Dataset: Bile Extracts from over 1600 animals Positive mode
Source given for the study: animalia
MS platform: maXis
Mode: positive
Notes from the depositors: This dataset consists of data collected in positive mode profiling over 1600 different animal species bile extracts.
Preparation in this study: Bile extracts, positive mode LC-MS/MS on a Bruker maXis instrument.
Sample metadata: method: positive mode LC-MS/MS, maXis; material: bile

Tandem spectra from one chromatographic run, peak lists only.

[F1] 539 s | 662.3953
173.1552 : 100 | 174.1565 : 29 | 231.1972 : 27 | 429.2793 : 24 | 115.1134 : 23 | 662.3887 : 22 | 369.2599 : 17 | 311.2149 : 17 | 117.0905 : 15 | 371.2467 : 12 | 320.8580 : 11 | 387.2670 : 11 | 370.2649 : 11 | 226.9553 : 11

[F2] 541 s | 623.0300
540.0089 : 100 | 623.0312 : 91 | 558.0176 : 40 | 477.9872 : 35 | 393.9665 : 27 | 475.9911 : 23 | 455.9835 : 20 | 331.9581 : 20 | 226.9561 : 15 | 541.0095 : 14 | 216.9203 : 12 | 413.9579 : 11 | 158.9644 : 10 | 413.9821 : 10

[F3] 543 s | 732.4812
698.4880 : 100 | 698.9893 : 66 | 699.4846 : 39 | 226.9552 : 36 | 699.9889 : 13 | 200.9518 : 12 | 362.9234 : 9 | 158.9684 : 8 | 184.0745 : 8 | 669.4575 : 6 | 700.4897 : 6 | 394.8780 : 5 | 227.9459 : 4 | 294.9168 : 4

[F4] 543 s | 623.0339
540.0087 : 100 | 477.9921 : 36 | 475.9851 : 27 | 558.0262 : 23 | 393.9647 : 19 | 413.9788 : 18 | 216.9259 : 17 | 456.0008 : 15 | 331.9559 : 13 | 415.9690 : 13 | 226.9521 : 12 | 353.9540 : 11 | 557.9623 : 8 | 539.9028 : 8

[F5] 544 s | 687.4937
173.1548 : 100 | 231.1951 : 33 | 115.1137 : 20 | 429.2756 : 15 | 117.0935 : 13 | 371.2398 : 12 | 174.1596 : 11 | 369.2617 : 11 | 311.2147 : 11 | 487.3151 : 9 | 485.3420 : 9 | 185.1327 : 7 | 445.3092 : 7 | 233.1770 : 7

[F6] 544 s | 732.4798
698.4854 : 100 | 698.9874 : 88 | 699.4902 : 39 | 699.9926 : 12 | 226.9518 : 5 | 700.4933 : 4 | 699.9307 : 2

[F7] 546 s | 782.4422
698.4890 : 100 | 698.9830 : 68 | 184.0739 : 49 | 699.4882 : 24 | 226.9502 : 18 | 699.9943 : 17 | 698.8941 : 8 | 699.9200 : 8 | 200.9579 : 7 | 185.0784 : 5 | 243.9429 : 5 | 701.0101 : 5 | 158.9766 : 5 | 412.8595 : 4

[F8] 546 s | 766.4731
698.9868 : 100 | 698.4941 : 91 | 226.9515 : 75 | 699.4893 : 36 | 362.9302 : 16 | 294.9439 : 16 | 623.4932 : 15 | 200.9498 : 14 | 699.9788 : 14 | 698.9166 : 14 | 158.9638 : 14 | 698.3516 : 11 | 624.5247 : 9 | 184.0880 : 8

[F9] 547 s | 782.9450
184.0748 : 100 | 698.9928 : 86 | 698.4911 : 85 | 699.4860 : 31 | 226.9520 : 25 | 216.9219 : 18 | 699.9941 : 16 | 698.8960 : 10 | 781.1797 : 8 | 158.9669 : 7 | 294.9340 : 6 | 200.9544 : 6 | 579.1861 : 6 | 378.9200 : 6

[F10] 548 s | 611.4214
200.9539 : 100 | 611.4157 : 35 | 270.9805 : 20 | 336.9240 : 18 | 158.9613 : 11 | 268.9392 : 10 | 135.0083 : 10 | 226.9535 : 9 | 206.8994 : 8 | 216.9253 : 8 | 201.9567 : 6 | 202.9898 : 6 | 334.0255 : 5 | 228.8827 : 4

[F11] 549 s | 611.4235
200.9518 : 100 | 611.4246 : 30 | 226.9525 : 18 | 216.9237 : 17 | 270.9758 : 16 | 336.9224 : 15 | 135.0046 : 8 | 294.8660 : 7 | 158.9658 : 6 | 268.9718 : 5 | 415.2484 : 4

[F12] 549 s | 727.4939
226.9509 : 100 | 685.4283 : 98 | 216.9223 : 55 | 698.4883 : 48 | 320.8632 : 46 | 699.0023 : 42 | 218.9212 : 37 | 686.4253 : 36 | 336.9327 : 34 | 589.2202 : 32 | 521.2491 : 31 | 270.9743 : 28 | 388.8536 : 26 | 456.8411 : 24

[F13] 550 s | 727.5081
727.5078 : 100 | 686.4395 : 4 | 685.4381 : 4 | 698.4775 : 4 | 698.9916 : 2 | 699.4850 : 1 | 413.2596 : 1 | 214.1618 : 1 | 320.8645 : 1 | 193.1384 : 1 | 686.3721 : 1 | 226.9430 : 1 | 521.2195 : 1 | 685.3590 : 1

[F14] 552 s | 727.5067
727.5077 : 100 | 726.4964 : 2 | 727.0051 : 2 | 727.2817 : 1 | 727.7946 : 1

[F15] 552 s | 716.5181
173.1550 : 100 | 231.1939 : 42 | 115.1149 : 20 | 429.2804 : 19 | 117.0946 : 16 | 371.2371 : 16 | 174.1579 : 15 | 214.1559 : 15 | 233.1755 : 14 | 445.3204 : 12 | 369.2592 : 11 | 387.2688 : 9 | 543.3895 : 9 | 232.9077 : 8

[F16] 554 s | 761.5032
727.5051 : 100 | 728.0059 : 75 | 728.5235 : 44 | 226.9562 : 30 | 729.0161 : 21 | 727.9261 : 20 | 216.9233 : 14 | 729.5127 : 12 | 352.8968 : 11 | 758.5517 : 11 | 489.7705 : 7 | 218.9238 : 7 | 173.1169 : 6 | 362.9206 : 6

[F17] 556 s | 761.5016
727.5062 : 100 | 728.0128 : 69 | 728.5166 : 32 | 729.0107 : 17 | 226.9510 : 13 | 729.5140 : 7 | 352.8875 : 6 | 216.9255 : 4 | 727.8818 : 4 | 420.8740 : 4 | 164.0089 : 3 | 184.0793 : 3 | 729.4464 : 2 | 728.6266 : 2

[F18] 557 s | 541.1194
541.1178 : 100 | 301.0593 : 1 | 200.9551 : 1 | 299.0644 : 1 | 256.2686 : 1 | 300.0612 : 1 | 135.0069 : 1

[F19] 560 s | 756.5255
756.5317 : 100 | 226.9514 : 22 | 216.9264 : 16 | 727.4996 : 13 | 158.9643 : 9 | 200.9624 : 7 | 728.0172 : 6 | 173.1516 : 5 | 362.9250 : 5 | 420.8807 : 5 | 728.5049 : 5 | 352.8869 : 4 | 216.8982 : 4 | 184.0628 : 4

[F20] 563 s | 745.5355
173.1552 : 100 | 231.1929 : 38 | 200.9474 : 29 | 429.2859 : 19 | 226.9491 : 17 | 115.1142 : 17 | 336.9322 : 15 | 117.0969 : 14 | 369.2621 : 14 | 371.2422 : 13 | 445.3232 : 13 | 233.1614 : 13 | 270.9706 : 11 | 472.8951 : 9

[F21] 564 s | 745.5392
173.1544 : 100 | 231.1951 : 55 | 174.1542 : 19 | 429.2787 : 18 | 200.9566 : 16 | 115.1141 : 16 | 226.9558 : 11 | 543.3832 : 11 | 485.3457 : 10 | 289.2374 : 10 | 336.9167 : 8 | 371.2361 : 7 | 487.3070 : 7 | 369.2536 : 7

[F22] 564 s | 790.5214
756.5240 : 100 | 757.0346 : 77 | 757.5345 : 45 | 226.9516 : 18 | 589.2199 : 13 | 756.9424 : 13 | 758.0237 : 13 | 216.9225 : 12 | 756.4286 : 8 | 352.8936 : 8 | 218.9271 : 8 | 420.8734 : 7 | 590.2227 : 6 | 758.5432 : 5

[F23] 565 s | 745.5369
173.1553 : 100 | 231.1950 : 37 | 115.1153 : 25 | 429.2741 : 15 | 200.9519 : 13 | 233.1748 : 11 | 174.1590 : 10 | 371.2339 : 10 | 117.0945 : 8 | 336.9206 : 8 | 427.2984 : 7 | 311.2189 : 7 | 487.3358 : 7 | 289.2392 : 7

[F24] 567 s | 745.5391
173.1547 : 100 | 115.1142 : 23 | 231.1956 : 21 | 371.2393 : 15 | 174.1575 : 13 | 117.0923 : 13 | 429.2793 : 11 | 233.1757 : 10 | 200.9511 : 8 | 185.1349 : 8 | 387.2675 : 7 | 427.3053 : 7 | 289.2354 : 6 | 336.9276 : 6

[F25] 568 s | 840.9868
226.9537 : 100 | 430.9128 : 33 | 362.9267 : 29 | 756.5466 : 10 | 336.9217 : 10 | 757.0411 : 8 | 270.9720 : 7 | 566.8801 : 6 | 430.8288 : 6 | 498.8958 : 6 | 158.9692 : 6 | 563.2420 : 6 | 757.0076 : 6 | 200.9524 : 5

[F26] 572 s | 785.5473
785.5452 : 100 | 226.9521 : 9 | 756.5126 : 5 | 184.0725 : 4 | 757.0287 : 3 | 378.9148 : 3 | 270.9794 : 2 | 164.9237 : 2 | 447.9180 : 2 | 652.5005 : 2 | 362.9398 : 2 | 173.1584 : 1 | 757.5521 : 1 | 200.9388 : 1

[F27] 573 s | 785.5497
785.5494 : 100 | 756.5333 : 1 | 184.0741 : 1

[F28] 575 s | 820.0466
786.0555 : 100 | 785.5572 : 66 | 786.5534 : 44 | 226.9547 : 43 | 787.0438 : 15 | 785.4770 : 14 | 216.9197 : 12 | 362.9281 : 10 | 786.4448 : 9 | 344.8584 : 9 | 422.8741 : 8 | 786.9810 : 8 | 787.5721 : 8 | 352.8896 : 7

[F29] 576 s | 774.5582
173.1560 : 100 | 226.9531 : 49 | 231.1990 : 39 | 115.1143 : 19 | 200.9549 : 17 | 233.1758 : 16 | 174.1595 : 15 | 289.2334 : 14 | 487.3212 : 13 | 336.9274 : 12 | 117.0918 : 12 | 362.9144 : 12 | 369.2586 : 12 | 158.9686 : 12

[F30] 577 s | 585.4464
585.4454 : 100 | 453.2633 : 15 | 158.9600 : 9 | 529.3792 : 8 | 226.9386 : 8 | 216.9305 : 7 | 582.3901 : 7 | 583.2434 : 6 | 243.9353 : 6 | 583.4190 : 5 | 176.0675 : 5 | 242.8975 : 5 | 176.0502 : 4 | 200.9502 : 4
